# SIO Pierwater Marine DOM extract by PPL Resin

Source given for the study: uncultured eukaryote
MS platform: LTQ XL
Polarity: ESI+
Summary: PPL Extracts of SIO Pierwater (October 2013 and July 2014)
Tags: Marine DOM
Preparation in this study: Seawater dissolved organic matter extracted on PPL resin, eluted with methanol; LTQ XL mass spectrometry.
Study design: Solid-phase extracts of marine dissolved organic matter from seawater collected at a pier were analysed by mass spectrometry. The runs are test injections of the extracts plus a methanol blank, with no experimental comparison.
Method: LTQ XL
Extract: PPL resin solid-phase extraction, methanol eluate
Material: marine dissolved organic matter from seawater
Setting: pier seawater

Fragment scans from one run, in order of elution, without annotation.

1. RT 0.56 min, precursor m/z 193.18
# mz	Relative
178.172	115
176.179	80
175.087	999
165.152	557
162.974	51
161.114	828
151.187	287
149.011	273
147.183	137
137.048	286
135.114	108
133.147	464
131.107	130
125.047	73
122.917	91
119.987	45
119.121	172
105.057	73

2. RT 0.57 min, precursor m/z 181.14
# mz	Relative
166.007	69
164.122	74
163.055	999
153.158	357
149.026	739
139.151	253
137.128	60
135.048	229
125.082	95
123.040	83
121.056	357
110.979	57
109.127	31
107.115	86
95.087	46
93.093	48

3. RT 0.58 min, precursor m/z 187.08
# mz	Relative
173.059	28
172.200	253
170.167	108
168.994	531
159.119	999
157.108	38
154.994	966
151.194	48
145.059	337
144.079	38
143.069	64
137.019	45
131.134	125
127.097	223
117.059	52
113.048	27
107.112	30
105.099	35

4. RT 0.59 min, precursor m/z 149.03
# mz	Relative
133.978	63
133.100	58
132.083	52
131.120	353
121.157	999
119.016	26
106.988	207
93.046	184
91.100	60
79.036	59

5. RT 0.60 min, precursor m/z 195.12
# mz	Relative
180.076	144
179.083	63
178.147	125
177.036	954
167.117	559
165.187	80
163.043	999
159.200	70
153.169	513
151.109	215
149.046	191
139.088	111
137.057	76
135.147	712
125.039	52
123.119	56
121.102	152
107.068	131

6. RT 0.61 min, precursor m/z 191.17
# mz	Relative
176.135	61
174.044	38
173.105	999
163.091	473
161.147	33
159.110	275
149.147	220
147.047	501
145.170	123
135.066	77
133.138	35
131.058	209
119.114	35
117.036	25
110.940	58
107.069	22
105.123	23

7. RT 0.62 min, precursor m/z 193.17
# mz	Relative
178.135	138
176.053	126
175.048	999
165.125	428
162.994	57
161.082	885
151.153	286
148.964	362
147.189	178
137.135	305
133.087	555
131.157	123
125.044	95
123.034	72
121.071	74
119.134	137
109.107	60
105.096	60

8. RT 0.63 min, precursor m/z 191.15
# mz	Relative
176.119	47
174.138	60
173.001	999
163.115	439
161.182	69
159.054	272
149.168	227
148.053	22
147.048	372
145.149	144
135.064	128
133.122	47
131.071	205
121.145	50
117.070	28
111.062	44
109.080	28
107.069	35

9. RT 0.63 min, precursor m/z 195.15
# mz	Relative
181.183	54
180.138	142
178.109	31
177.032	999
167.065	520
165.120	52
163.109	661
159.109	39
153.134	467
152.115	83
151.131	183
149.187	181
139.153	147
137.032	92
135.154	638
125.135	57
111.120	51
107.079	72

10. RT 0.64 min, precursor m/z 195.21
# mz	Relative
180.158	71
178.177	93
177.084	999
167.054	474
163.019	878
159.185	48
153.133	451
152.030	53
151.028	187
149.159	160
139.131	119
137.094	119
135.121	656
133.112	70
125.106	68
122.975	50
121.093	125
107.143	77

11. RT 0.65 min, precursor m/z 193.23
# mz	Relative
178.129	99
176.025	103
175.021	999
165.080	664
163.162	57
161.069	752
157.091	44
151.163	311
150.169	39
149.055	232
147.164	183
137.065	254
135.177	77
133.114	507
131.057	200
124.951	65
123.134	73
119.063	138

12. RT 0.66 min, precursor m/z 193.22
# mz	Relative
178.082	102
176.173	170
175.085	999
165.175	600
163.177	55
161.099	975
151.181	341
149.013	262
147.153	186
137.142	249
135.077	100
133.028	514
131.081	153
125.135	88
123.106	60
119.122	142
111.127	59
109.109	67

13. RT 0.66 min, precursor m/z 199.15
# mz	Relative
185.187	60
184.128	204
182.180	117
181.099	994
171.179	914
167.000	999
163.126	82
157.176	451
154.973	73
154.081	60
153.117	224
149.033	74
143.138	163
138.992	405
135.096	87
129.119	62
125.132	111
121.126	74

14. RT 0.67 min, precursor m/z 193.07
# mz	Relative
178.099	150
176.169	104
175.092	999
165.180	544
163.173	44
161.068	803
151.058	267
148.973	342
147.188	172
136.959	271
133.144	435
131.147	83
121.079	86
120.101	54
119.048	198
109.146	48
105.106	55
97.082	51

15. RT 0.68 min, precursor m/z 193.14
# mz	Relative
178.159	137
176.964	40
175.989	107
175.019	999
165.176	535
163.156	59
161.120	638
151.103	270
149.117	310
147.132	146
137.164	295
133.161	408
131.122	72
125.153	28
123.159	62
120.133	56
119.089	111
109.136	38

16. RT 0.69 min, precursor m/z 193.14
# mz	Relative
178.192	80
175.040	999
165.097	523
163.122	57
161.092	739
151.181	306
148.981	261
147.141	193
137.155	206
135.123	67
133.078	397
131.040	102
123.149	67
121.062	67
119.124	162
111.078	36
109.069	33
105.078	33

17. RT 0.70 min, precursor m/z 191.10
# mz	Relative
176.085	76
174.151	47
173.123	999
163.082	449
159.922	23
159.039	247
149.158	229
146.997	542
145.114	150
135.158	120
131.075	206
121.153	85
119.018	35
117.141	30
111.100	33
107.102	51

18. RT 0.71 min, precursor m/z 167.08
# mz	Relative
150.167	94
149.116	616
139.067	999
137.158	273
135.056	729
131.057	66
123.063	130
121.106	207
111.910	62
109.023	104
107.017	178
96.943	25

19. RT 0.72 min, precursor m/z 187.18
# mz	Relative
187.180	66
172.192	252
170.213	193
169.016	418
159.148	976
155.162	999
150.992	38
145.085	451
144.012	54
143.164	109
141.108	52
131.072	116
130.125	46
129.067	39
127.111	175
117.000	66
107.053	39
105.123	44

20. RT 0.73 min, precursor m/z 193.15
# mz	Relative
178.191	92
176.049	111
175.098	999
165.110	575
161.115	806
151.112	267
149.030	298
147.081	180
137.092	270
135.120	77
133.061	457
131.054	123
125.083	52
123.051	49
121.067	58
119.108	187
109.056	53
97.123	43

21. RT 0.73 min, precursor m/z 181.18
# mz	Relative
166.090	37
164.094	61
163.157	999
153.095	249
151.166	21
149.022	715
145.172	49
139.073	235
137.039	51
135.163	250
125.021	93
123.131	114
121.025	390
110.997	40
109.115	40
107.009	91
95.094	25
93.113	44

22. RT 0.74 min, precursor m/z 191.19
# mz	Relative
176.126	76
174.156	40
173.003	999
163.168	504
161.069	56
159.088	355
149.092	267
147.979	29
146.984	388
145.116	135
135.089	145
133.139	31
131.130	211
121.067	78
119.049	52
117.054	41
111.024	49
105.045	35

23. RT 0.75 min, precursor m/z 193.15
# mz	Relative
178.166	95
176.064	74
175.093	999
165.180	537
163.059	36
161.036	665
151.169	344
148.973	267
147.048	130
137.022	212
133.101	527
131.137	109
125.145	54
123.123	82
121.043	34
119.101	152
109.075	54
105.127	38

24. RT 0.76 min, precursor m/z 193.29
# mz	Relative
178.103	129
176.154	103
175.050	999
165.129	520
163.050	56
161.065	776
157.100	45
151.049	348
148.988	309
147.176	148
137.053	255
135.001	72
133.077	487
131.102	110
125.142	61
121.118	63
120.145	45
105.145	59

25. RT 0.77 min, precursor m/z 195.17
# mz	Relative
181.158	36
180.165	68
178.112	95
177.058	999
167.019	446
165.162	65
163.064	807
159.095	47
153.148	419
152.086	43
151.097	101
139.122	86
137.085	79
135.058	649
133.056	46
124.965	62
121.063	102
107.045	53

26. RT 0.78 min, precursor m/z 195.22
# mz	Relative
180.149	96
178.133	92
177.049	933
167.087	455
165.146	60
163.091	999
159.175	63
153.092	372
151.130	119
149.183	227
139.105	150
137.129	59
135.035	624
125.067	103
123.106	56
121.061	133
111.091	53
107.092	110

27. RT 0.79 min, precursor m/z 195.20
# mz	Relative
180.136	136
178.105	97
177.043	999
167.111	430
165.175	77
163.040	617
159.136	56
153.197	375
152.074	55
151.006	161
149.044	145
139.114	84
137.155	56
135.126	443
133.137	36
125.095	62
121.134	130
107.066	41

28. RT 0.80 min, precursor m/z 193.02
# mz	Relative
178.175	166
175.115	999
174.194	196
165.117	311
163.090	74
161.140	461
160.184	57
151.193	308
150.162	109
149.057	396
147.098	132
137.109	170
136.089	48
133.160	456
122.044	46
121.129	74
119.090	479
109.059	46

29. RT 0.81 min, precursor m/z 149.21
# mz	Relative
133.108	31
132.138	34
131.063	426
121.101	999
119.056	89
117.007	47
107.002	225
103.032	29
93.069	208
91.007	40
79.043	45
69.009	31

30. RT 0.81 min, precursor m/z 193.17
# mz	Relative
178.133	89
176.110	87
175.079	999
165.197	456
163.191	58
161.060	818
157.189	40
151.178	358
149.009	267
137.156	295
133.142	510
131.072	97
125.150	75
120.108	48
119.089	155
117.133	34
111.044	32
109.083	87

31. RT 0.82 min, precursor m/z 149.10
# mz	Relative
132.150	31
131.116	181
121.123	999
119.028	58
107.110	195
105.049	99
93.128	157
54.946	23

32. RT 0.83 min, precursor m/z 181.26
# mz	Relative
166.085	24
164.043	75
163.052	999
153.086	258
148.999	754
145.155	37
139.077	206
137.124	53
135.094	195
125.037	79
123.018	96
121.110	337
111.146	46
107.042	81
95.131	27

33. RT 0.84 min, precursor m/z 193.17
# mz	Relative
178.181	132
176.173	70
175.053	999
165.041	554
163.129	40
161.048	654
151.168	285
150.175	46
149.120	336
137.152	237
135.028	68
133.040	443
131.125	113
125.123	67
123.064	73
121.075	59
119.031	76
109.034	62

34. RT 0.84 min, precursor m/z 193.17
# mz	Relative
178.101	89
176.143	128
175.025	999
165.126	555
163.156	69
161.055	859
151.148	310
149.075	277
147.169	191
137.070	270
135.135	72
133.067	560
131.046	209
125.092	99
123.100	80
121.138	81
119.030	142
109.134	65

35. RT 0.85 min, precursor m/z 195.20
# mz	Relative
180.209	149
178.136	83
177.073	999
167.111	496
165.082	103
163.004	806
161.166	49
153.056	424
152.163	57
151.134	145
149.054	123
139.136	111
136.179	52
135.083	500
125.108	77
123.084	57
121.068	113
107.125	47

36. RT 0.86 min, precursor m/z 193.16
# mz	Relative
178.149	120
176.220	70
175.010	999
165.142	592
161.152	692
151.132	412
150.135	38
148.933	300
147.189	167
137.126	238
135.162	76
133.059	531
131.124	139
125.159	64
123.149	56
121.098	50
119.054	124
105.125	57

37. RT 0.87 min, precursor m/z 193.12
# mz	Relative
178.130	99
176.217	101
175.117	999
165.108	476
163.198	54
161.112	781
151.167	276
148.998	231
147.182	171
137.055	210
135.085	104
133.103	411
131.023	132
125.153	56
123.080	64
119.097	164
109.100	48
105.110	67

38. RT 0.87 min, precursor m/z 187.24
# mz	Relative
172.047	284
170.106	100
169.191	403
160.182	67
159.069	999
158.130	56
157.022	61
155.075	682
151.032	88
146.193	74
145.065	413
143.165	134
142.009	35
141.158	89
129.136	38
127.057	219
117.024	61
105.103	42

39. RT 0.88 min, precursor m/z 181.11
# mz	Relative
166.137	72
164.178	106
163.142	999
153.094	369
151.082	63
149.050	818
145.138	44
139.135	302
135.152	321
125.123	87
123.131	97
121.092	447
119.103	24
111.144	52
109.051	44
95.098	44
93.101	46

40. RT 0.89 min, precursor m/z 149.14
# mz	Relative
134.015	35
133.080	58
131.110	254
121.035	999
119.121	74
116.993	54
107.130	320
106.139	24
105.030	54
103.076	22
93.082	150

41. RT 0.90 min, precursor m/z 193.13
# mz	Relative
178.178	100
176.148	71
175.101	999
165.104	367
163.210	64
161.044	695
151.195	292
150.110	51
149.079	394
148.145	41
147.181	173
137.059	173
135.081	63
133.094	413
131.158	94
123.101	69
121.153	52
109.132	65

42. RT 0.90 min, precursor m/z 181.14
# mz	Relative
166.152	74
163.069	999
153.152	325
152.102	24
151.138	40
149.119	799
139.037	285
137.929	20
137.067	76
135.072	265
125.054	156
123.046	95
121.015	467
111.102	57
107.037	103
97.058	28
95.129	52
93.124	50

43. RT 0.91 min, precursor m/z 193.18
# mz	Relative
178.086	117
176.114	122
175.045	999
165.118	487
161.070	852
151.185	336
150.078	45
149.064	288
147.114	149
137.167	231
135.012	67
133.153	438
131.158	127
125.073	87
121.053	60
119.143	120
109.020	52
105.125	49

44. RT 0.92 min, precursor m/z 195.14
# mz	Relative
180.209	77
178.211	79
177.153	999
167.108	409
165.075	125
163.144	928
153.134	481
152.077	55
151.080	146
149.059	229
139.111	133
137.033	59
135.179	614
133.171	75
125.103	76
123.164	52
121.155	128
106.980	69

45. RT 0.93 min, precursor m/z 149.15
# mz	Relative
134.014	93
131.015	391
121.069	999
119.057	88
117.017	26
107.135	299
104.986	44
93.047	223

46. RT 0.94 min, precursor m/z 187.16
# mz	Relative
178.105	33
172.073	206
170.096	93
169.074	372
164.827	21
159.074	999
155.111	814
151.067	30
148.964	21
145.167	383
144.135	40
143.056	76
141.091	65
127.032	175
117.103	59
113.944	29
105.120	35
103.037	62

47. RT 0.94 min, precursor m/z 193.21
# mz	Relative
178.121	68
176.121	92
175.136	999
165.069	524
161.010	730
151.155	313
149.117	269
147.149	129
137.129	239
135.092	55
133.127	492
131.147	138
125.034	66
123.091	87
121.038	46
119.127	133
109.130	55
106.999	46

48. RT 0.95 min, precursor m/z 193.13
# mz	Relative
178.144	66
176.133	102
175.063	999
165.095	454
161.154	705
157.179	42
151.109	287
148.987	284
137.001	274
135.165	104
133.129	528
130.995	145
125.069	93
123.067	78
121.095	43
119.121	154
109.102	79
104.995	42

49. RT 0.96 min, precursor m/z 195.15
# mz	Relative
180.153	109
178.168	107
177.045	999
167.065	504
163.108	813
153.169	429
152.112	55
151.158	166
149.164	177
138.953	163
137.037	95
136.029	37
135.079	547
133.162	59
125.120	51
121.030	164
119.132	28
107.087	64

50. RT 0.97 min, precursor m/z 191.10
# mz	Relative
176.188	54
174.082	36
173.043	999
163.127	412
162.157	25
161.181	48
159.153	299
149.172	186
146.991	464
145.175	102
131.153	161
121.049	54
119.025	44
111.051	32
109.009	20
107.125	25

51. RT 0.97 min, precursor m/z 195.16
# mz	Relative
180.162	114
178.158	153
177.144	999
167.138	509
164.998	72
163.136	951
158.998	74
153.157	490
151.023	143
149.150	192
139.094	130
136.969	115
135.050	711
133.071	71
125.101	52
123.110	72
121.106	207
107.143	114

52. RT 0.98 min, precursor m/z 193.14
# mz	Relative
178.104	62
176.118	98
175.062	999
165.052	552
161.075	773
151.140	332
148.961	325
147.157	210
137.081	242
135.151	109
133.080	383
131.114	112
125.079	63
123.095	66
121.150	87
119.102	137
109.035	58
105.053	69

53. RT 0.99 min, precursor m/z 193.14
# mz	Relative
178.021	82
176.103	56
175.091	999
165.012	404
163.171	55
161.046	659
151.107	250
149.088	260
147.085	99
137.140	229
135.105	67
133.057	538
131.123	158
125.112	81
121.143	49
120.035	39
119.085	129
105.016	60

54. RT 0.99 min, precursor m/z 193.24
# mz	Relative
178.127	115
176.018	95
175.043	999
165.177	570
161.101	776
151.152	306
150.077	51
148.960	276
147.187	230
136.976	252
135.165	81
133.122	554
131.094	121
125.063	122
123.112	76
121.092	67
119.133	177
109.104	77

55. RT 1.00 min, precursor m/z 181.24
# mz	Relative
166.136	49
165.076	21
164.122	67
163.129	999
153.144	328
151.133	36
149.115	691
145.161	54
139.166	264
137.107	70
135.076	280
125.124	110
123.104	100
121.080	448
111.105	44
109.056	44
107.122	123
93.062	45

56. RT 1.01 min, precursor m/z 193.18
# mz	Relative
178.157	85
176.206	157
175.040	999
165.118	696
161.121	827
151.045	264
150.093	58
149.020	286
147.034	173
137.079	243
135.075	90
133.031	458
131.086	162
125.056	82
123.077	51
121.136	78
119.032	158
109.102	48

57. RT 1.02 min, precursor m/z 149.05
# mz	Relative
131.126	361
122.164	21
121.058	999
119.056	79
117.138	34
105.062	78
102.994	25
54.989	21

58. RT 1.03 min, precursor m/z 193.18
# mz	Relative
178.136	66
176.194	95
175.063	999
165.095	443
161.049	612
151.139	336
150.151	30
149.038	246
147.158	150
137.070	243
133.036	404
131.169	136
125.150	63
121.127	58
120.105	35
109.135	37
107.132	28
105.120	59

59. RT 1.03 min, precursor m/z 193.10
# mz	Relative
178.185	114
176.119	91
175.006	999
165.160	491
163.116	64
161.107	544
151.130	310
150.142	62
149.096	388
147.033	159
137.107	187
135.067	64
133.063	357
131.041	132
125.059	47
123.148	38
121.154	60
105.003	48

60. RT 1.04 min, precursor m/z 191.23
# mz	Relative
176.169	54
174.132	74
173.034	999
163.078	491
161.055	80
159.070	268
154.874	27
149.145	234
148.076	50
146.971	360
145.150	135
135.085	145
133.130	30
131.160	225
119.087	29
117.102	46
111.105	43
107.125	43

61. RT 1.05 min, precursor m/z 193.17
# mz	Relative
178.205	160
176.146	92
175.102	999
165.116	513
161.126	606
150.144	38
149.016	408
147.185	177
137.132	303
135.059	52
133.131	522
131.127	125
125.091	55
123.082	70
120.042	55
119.032	116
105.062	70
93.129	43

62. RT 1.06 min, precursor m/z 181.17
# mz	Relative
165.972	49
164.111	63
163.054	999
153.115	279
149.093	788
145.176	49
139.036	227
137.056	57
135.149	246
125.134	100
123.148	116
121.036	381
111.097	40
109.123	33
107.066	81
95.124	35

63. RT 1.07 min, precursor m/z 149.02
# mz	Relative
133.952	25
131.133	208
121.030	999
117.118	39
107.108	195
105.096	101
103.100	21
93.078	89
69.028	35

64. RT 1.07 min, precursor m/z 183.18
# mz	Relative
168.145	95
166.161	69
165.138	784
155.122	527
153.105	59
151.058	999
141.086	178
139.057	58
137.107	126
127.039	99
125.080	62
123.101	570
120.994	37
113.092	43
110.921	34
109.140	172
105.064	45
95.067	60

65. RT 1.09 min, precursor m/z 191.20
# mz	Relative
176.188	63
174.128	32
173.025	999
163.045	504
161.204	56
159.177	228
149.082	234
148.002	24
147.024	400
145.139	164
135.068	149
131.096	210
121.133	46
118.952	29
117.089	25
111.018	42
107.120	31

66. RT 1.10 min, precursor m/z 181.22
# mz	Relative
166.150	45
164.019	65
163.030	999
153.071	274
151.096	36
148.994	848
145.153	64
139.042	250
137.106	60
135.101	205
124.968	82
123.145	119
121.059	406
111.012	53
109.116	24
107.079	71

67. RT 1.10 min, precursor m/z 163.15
# mz	Relative
148.058	43
145.152	380
136.131	26
135.147	999
133.112	168
130.912	122
126.166	27
121.931	27
121.157	370
119.107	115
117.030	62
107.081	166
105.066	256

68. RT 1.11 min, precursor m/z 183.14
# mz	Relative
168.085	93
166.092	37
165.123	657
154.998	411
153.183	45
151.105	999
147.124	40
141.120	127
139.094	38
137.132	143
126.928	109
124.986	52
123.056	599
112.941	37
109.062	185
99.134	31
95.123	65
86.980	32

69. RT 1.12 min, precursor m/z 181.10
# mz	Relative
166.050	45
164.164	65
163.082	999
153.147	266
149.098	718
145.150	65
139.130	258
137.148	59
135.149	215
125.065	86
123.100	106
121.111	345
119.131	20
111.070	46
109.147	43
95.099	48
93.055	40
81.001	29

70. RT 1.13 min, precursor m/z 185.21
# mz	Relative
168.136	42
167.103	561
157.173	374
153.054	999
149.051	63
143.146	146
141.149	21
139.169	104
135.136	76
129.100	67
125.056	260
121.128	41
111.073	72
97.062	26

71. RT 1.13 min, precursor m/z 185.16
# mz	Relative
170.123	93
167.076	594
157.091	471
153.046	999
149.159	55
143.091	155
139.061	58
135.056	73
129.068	68
127.153	25
125.109	311
123.040	30
121.149	41
111.022	90
108.919	20
107.109	25
97.121	42
93.110	26

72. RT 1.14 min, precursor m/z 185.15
# mz	Relative
170.075	150
168.070	58
167.027	692
157.051	385
153.036	999
151.114	33
143.173	92
141.122	37
139.122	73
135.101	102
129.089	95
125.100	309
123.148	34
121.128	36
111.117	73
107.106	29
98.905	25
97.049	31

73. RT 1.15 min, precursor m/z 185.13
# mz	Relative
171.182	32
170.095	175
169.045	23
168.166	52
167.126	579
157.132	444
155.069	37
153.026	999
149.146	54
142.170	25
135.036	101
129.088	78
127.081	30
126.003	22
125.031	227
123.136	21
111.051	74
85.060	35

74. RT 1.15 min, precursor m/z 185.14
# mz	Relative
170.031	710
167.166	407
157.200	999
155.130	60
154.106	99
153.106	898
144.071	109
143.137	604
142.051	106
139.167	83
135.072	115
129.129	162
125.153	262
117.115	49
110.951	83
106.955	90
74.950	88
67.083	65
